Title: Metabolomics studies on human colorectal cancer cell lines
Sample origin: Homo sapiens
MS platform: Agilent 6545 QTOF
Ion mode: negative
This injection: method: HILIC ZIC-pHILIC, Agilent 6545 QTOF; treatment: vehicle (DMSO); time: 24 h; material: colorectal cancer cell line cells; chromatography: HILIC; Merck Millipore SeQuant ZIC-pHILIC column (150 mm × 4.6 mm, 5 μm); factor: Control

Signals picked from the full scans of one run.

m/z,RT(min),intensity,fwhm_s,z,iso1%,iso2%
582.810,28.76,3.6e3,5,-,-,-
132.938,28.76,3.5e3,7,-,-,-
214.931,28.76,3.5e3,5,-,-,-
438.878,28.76,3.4e3,5,-,-,-
934.735,28.76,3.4e3,3,-,-,-
362.894,28.76,3.3e3,6,-,-,-
605.848,28.76,3.1e3,3,-,-,-
776.780,28.76,3.0e3,3,-,-,-
288.876,28.76,3.0e3,6,-,-,-
907.747,28.76,3.0e3,3,-,-,-
178.928,28.76,2.9e3,3,-,-,-
233.942,28.77,8.4e3,39,-,-,-
100.934,28.77,8.2e3,6,-,-,-
197.957,28.77,7.8e3,11,-,-,-
115.934,28.77,7.2e3,6,-,-,-
132.923,28.77,6.8e3,6,-,-,-
210.900,28.77,5.0e3,5,-,-,-
100.946,28.77,4.3e3,6,-,-,-
483.879,28.77,4.0e3,14,-,-,-
197.975,28.77,3.6e3,12,-,-,-
302.948,28.77,3.1e3,30,-,-,-
301.931,28.77,3.1e3,30,-,-,-
178.911,28.78,6.4e3,8,-,-,-
302.927,28.78,5.9e3,18,-,-,-
241.964,28.78,5.0e3,15,-,-,-
251.049,28.78,3.6e3,49,-,-,-
489.064,28.78,2.3e3,3,-,-,-
251.030,28.79,6.8e3,37,-,-,-
541.475,28.79,3.8e3,18,-,-,-
128.021,28.79,3.8e3,26,-,-,-
306.075,28.79,3.5e3,20,-,-,-
343.057,28.79,3.3e3,50,-,-,-
241.983,28.79,2.5e3,17,-,-,-
98.957,28.79,2.3e3,10,-,-,-
1047.902,28.80,6.8e3,11,-,-,-
411.111,28.80,5.6e3,16,-,-,-
242.979,28.80,5.1e3,16,-,-,-
239.159,28.80,2.4e3,19,-,-,-
163.051,28.82,2.4e3,19,-,-,-
139.938,28.83,2.1e3,7,-,-,-
426.077,28.85,3.4e3,13,-,-,-
335.046,28.85,2.7e3,7,-,-,-
184.954,28.86,2.0e3,4,-,-,-
426.099,28.86,1.9e3,5,-,-,-
247.457,28.88,5.7e3,7,-,-,-
328.944,28.89,3.2e3,22,-,-,-
224.020,28.89,2.3e3,12,-,-,-
406.923,28.90,7.2e3,11,-,-,-
235.008,28.90,2.2e3,7,-,-,-
339.220,28.93,6.6e3,10,-,-,-
281.003,28.93,4.2e3,22,-,-,-
260.917,28.94,2.0e3,5,-,-,-
298.155,28.95,2.4e3,11,-,-,-
488.961,28.95,2.2e3,12,-,-,-
294.981,28.96,2.2e3,11,-,-,-
137.955,28.97,5.3e3,24,-,-,-
604.042,28.97,3.7e3,5,-,-,-
471.116,28.97,2.5e3,27,-,-,-
255.251,28.97,2.1e3,11,-,-,-
247.460,28.98,6.6e3,7,-,-,-
90.022,28.98,4.4e3,117,-,-,-
394.997,28.98,4.4e3,34,-,-,-
184.937,28.98,4.0e3,6,-,-,-
109.942,28.98,3.9e3,19,-,-,-
253.528,28.98,2.9e3,20,-,-,-
90.010,28.99,8.8e3,110,-,-,-
276.044,28.99,4.8e3,34,-,-,-
166.054,28.99,4.8e3,151,-,-,-
166.070,28.99,2.8e3,37,-,-,-
109.955,28.99,2.4e3,14,-,-,-
111.000,29.00,5.4e3,100,-,-,-
162.956,29.00,3.5e3,8,-,-,-
111.013,29.00,3.2e3,104,-,-,-
486.134,29.00,2.4e3,27,-,-,-
265.166,29.00,2.3e3,4,-,-,-
538.957,29.00,2.1e3,14,-,-,-
264.160,29.00,2.0e3,18,-,-,-
335.057,29.02,2.5e3,18,-,-,-
313.171,29.02,2.0e3,11,-,-,-
528.040,29.03,6.1e3,55,-,-,-
79.958,29.03,4.7e3,35,-,-,-
208.042,29.03,4.5e3,62,-,-,-
265.150,29.03,4.0e3,34,-,-,-
335.036,29.03,3.4e3,26,-,-,-
233.039,29.03,3.3e3,22,-,-,-
499.148,29.04,8.4e3,20,1,31,-
164.051,29.04,7.0e3,108,-,-,-
292.910,29.04,6.9e3,6,-,-,-
257.924,29.04,4.7e3,4,-,-,-
297.172,29.04,4.6e3,21,-,-,-
414.899,29.04,4.1e3,7,-,-,-
340.202,29.04,3.7e3,26,-,-,-
853.165,29.04,3.7e3,60,-,-,-
155.946,29.04,3.0e3,5,-,-,-
376.030,29.04,2.9e3,57,-,-,-
391.091,29.04,2.9e3,19,-,-,-
326.208,29.04,2.7e3,18,-,-,-
257.942,29.04,2.6e3,4,-,-,-
415.874,29.04,2.6e3,4,-,-,-
209.009,29.04,2.2e3,22,-,-,-
579.815,29.04,2.2e3,4,-,-,-
456.856,29.04,2.1e3,3,-,-,-
209.027,29.04,2.1e3,4,-,-,-
544.871,29.04,2.0e3,8,-,-,-
485.132,29.05,7.9e3,29,-,-,-
339.221,29.05,7.3e3,35,1,26,-
513.163,29.05,5.2e3,23,-,-,-
242.979,29.05,3.3e3,14,-,-,-
500.862,29.05,3.1e3,12,-,-,-
100.947,29.05,2.7e3,13,-,-,-
312.192,29.05,2.6e3,23,-,-,-
604.811,29.05,2.0e3,4,-,-,-
534.809,29.05,2.0e3,4,-,-,-
436.109,29.06,7.7e3,7,-,-,-
604.014,29.06,7.4e3,30,1,46,-
440.894,29.06,7.2e3,16,-,-,-
344.062,29.06,4.0e3,8,-,-,-
671.094,29.06,3.0e3,62,-,-,-
79.969,29.06,3.0e3,24,-,-,-
274.881,29.06,2.8e3,6,-,-,-
132.938,29.06,2.3e3,7,-,-,-
563.854,29.06,2.0e3,11,-,-,-
165.018,29.07,7.0e3,59,-,-,-
260.918,29.07,2.0e3,7,-,-,-
426.083,29.08,2.8e3,5,-,-,-
254.023,29.08,2.4e3,8,-,-,-
669.110,29.08,2.0e3,16,-,-,-
630.014,29.11,2.3e3,22,-,-,-
208.025,29.12,9.2e3,83,-,-,-
418.098,29.12,3.8e3,20,-,-,-
670.123,29.12,2.9e3,7,-,-,-
380.928,29.18,2.2e3,15,-,-,-
528.065,29.20,2.4e3,9,-,-,-
426.076,29.21,2.1e3,11,-,-,-
411.112,29.21,2.1e3,22,-,-,-
238.127,29.21,2.0e3,8,-,-,-
328.924,29.22,5.7e3,62,-,-,-
254.001,29.22,2.7e3,9,-,-,-
396.887,29.22,1.9e3,7,-,-,-
836.156,29.22,1.9e3,11,-,-,-
164.002,29.23,2.3e3,6,-,-,-
652.085,29.24,4.8e3,64,-,-,-
326.050,29.24,2.5e3,15,-,-,-
209.010,29.24,2.0e3,3,-,-,-
544.989,29.25,4.4e3,7,-,-,-
604.042,29.25,2.8e3,6,-,-,-
239.159,29.25,2.4e3,41,-,-,-
247.458,29.27,6.1e3,7,-,-,-
224.020,29.31,2.6e3,16,-,-,-
135.969,29.32,2.5e3,9,-,-,-
294.981,29.32,2.2e3,14,-,-,-
345.043,29.33,2.3e3,27,-,-,-
335.038,29.34,3.3e3,11,-,-,-
136.937,29.34,3.1e3,24,-,-,-
634.072,29.34,3.1e3,25,-,-,-
223.189,29.34,2.4e3,4,-,-,-
254.001,29.34,2.4e3,5,-,-,-
171.013,29.34,2.3e3,20,-,-,-
414.874,29.34,2.3e3,5,-,-,-
388.891,29.34,2.0e3,14,-,-,-
254.020,29.35,2.8e3,6,-,-,-
95.993,29.35,2.3e3,28,-,-,-
240.160,29.35,2.0e3,7,-,-,-
499.173,29.36,2.3e3,11,-,-,-
416.112,29.36,2.1e3,10,-,-,-
335.042,29.42,3.0e3,18,-,-,-
250.977,29.43,4.5e3,96,-,-,-
165.036,29.44,4.5e3,70,-,-,-
238.979,29.44,2.5e3,9,-,-,-
233.039,29.48,3.0e3,51,-,-,-
544.989,29.49,4.4e3,4,-,-,-
347.124,29.49,3.6e3,72,-,-,-
418.098,29.50,4.8e3,19,-,-,-
156.004,29.50,4.7e3,80,-,-,-
189.033,29.50,3.9e3,21,-,-,-
183.012,29.50,3.4e3,41,-,-,-
398.063,29.50,3.2e3,45,-,-,-
854.165,29.50,2.2e3,32,-,-,-
617.103,29.50,2.1e3,32,-,-,-
517.061,29.50,2.1e3,10,-,-,-
437.112,29.50,2.1e3,7,-,-,-
257.941,29.50,2.0e3,8,-,-,-
529.041,29.50,2.0e3,5,-,-,-
606.856,29.50,1.9e3,7,-,-,-
670.095,29.51,5.1e3,70,-,-,-
344.062,29.51,5.0e3,32,-,-,-
414.876,29.51,3.7e3,7,-,-,-
292.893,29.51,3.1e3,7,-,-,-
312.192,29.51,3.0e3,19,-,-,-
426.080,29.51,2.5e3,24,-,-,-
342.045,29.51,2.4e3,13,-,-,-
407.900,29.51,2.3e3,9,-,-,-
209.008,29.51,2.2e3,16,-,-,-
525.574,29.51,2.1e3,10,-,-,-
79.969,29.51,2.0e3,15,-,-,-
406.924,29.52,4.5e3,21,-,-,-
265.149,29.52,4.1e3,23,-,-,-
440.894,29.52,3.9e3,16,-,-,-
281.002,29.52,3.8e3,16,-,-,-
485.158,29.52,3.8e3,8,-,-,-
